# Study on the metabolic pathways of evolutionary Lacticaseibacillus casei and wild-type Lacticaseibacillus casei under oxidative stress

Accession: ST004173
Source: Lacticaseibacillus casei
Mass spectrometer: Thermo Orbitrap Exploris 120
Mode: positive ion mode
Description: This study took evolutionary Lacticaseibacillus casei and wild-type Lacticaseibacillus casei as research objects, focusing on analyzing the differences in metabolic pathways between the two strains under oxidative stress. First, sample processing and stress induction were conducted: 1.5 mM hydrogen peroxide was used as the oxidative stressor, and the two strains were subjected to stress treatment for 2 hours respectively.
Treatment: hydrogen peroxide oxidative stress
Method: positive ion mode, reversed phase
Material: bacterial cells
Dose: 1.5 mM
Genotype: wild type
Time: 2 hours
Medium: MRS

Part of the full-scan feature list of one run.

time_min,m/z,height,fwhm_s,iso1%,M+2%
0.67,200.044,7.8e6,5,-,-
0.67,208.616,7.2e6,2,24,-
0.67,261.156,6.0e6,2,-,-
0.67,344.101,5.3e6,2,-,-
0.67,414.972,5.1e6,4,-,-
0.67,191.103,4.4e6,2,-,-
0.67,249.032,3.1e6,3,-,-
0.67,281.071,2.2e6,2,-,-
0.67,231.098,4.3e6,2,-,-
0.67,134.118,3.5e6,1,-,-
0.67,332.156,3.3e6,2,-,-
0.67,198.087,3.0e6,2,-,-
0.67,319.125,2.5e6,4,-,-
0.67,206.152,2.4e6,3,-,-
0.67,332.967,1.9e6,3,-,-
0.68,329.157,1.3e7,2,16,-
0.68,277.103,5.0e6,2,-,-
0.68,380.677,4.4e6,2,37,-
0.68,251.114,3.9e6,2,-,-
0.68,234.108,3.7e6,5,-,-
0.68,145.061,3.6e6,2,-,-
0.68,233.063,3.5e6,2,-,-
0.68,349.136,2.4e6,3,-,-
0.68,365.696,2.3e6,1,-,-
0.68,185.098,2.1e6,1,-,-
0.68,291.907,2.0e6,2,-,-
0.68,255.145,7.7e6,2,-,-
0.68,263.087,4.7e6,3,-,-
0.68,131.118,3.8e6,2,-,-
0.68,74.097,3.4e6,1,-,-
0.68,285.167,2.9e6,1,-,-
0.68,339.128,2.9e6,1,-,-
0.68,204.087,2.3e6,5,-,-
0.68,126.066,2.2e6,1,-,-
0.68,381.151,2.1e6,3,-,-
0.69,272.135,9.7e6,2,-,-
0.69,263.106,8.7e6,2,-,-
0.69,101.060,3.9e6,1,-,-
0.69,151.039,2.5e6,2,-,-
0.69,155.592,2.2e6,2,-,-
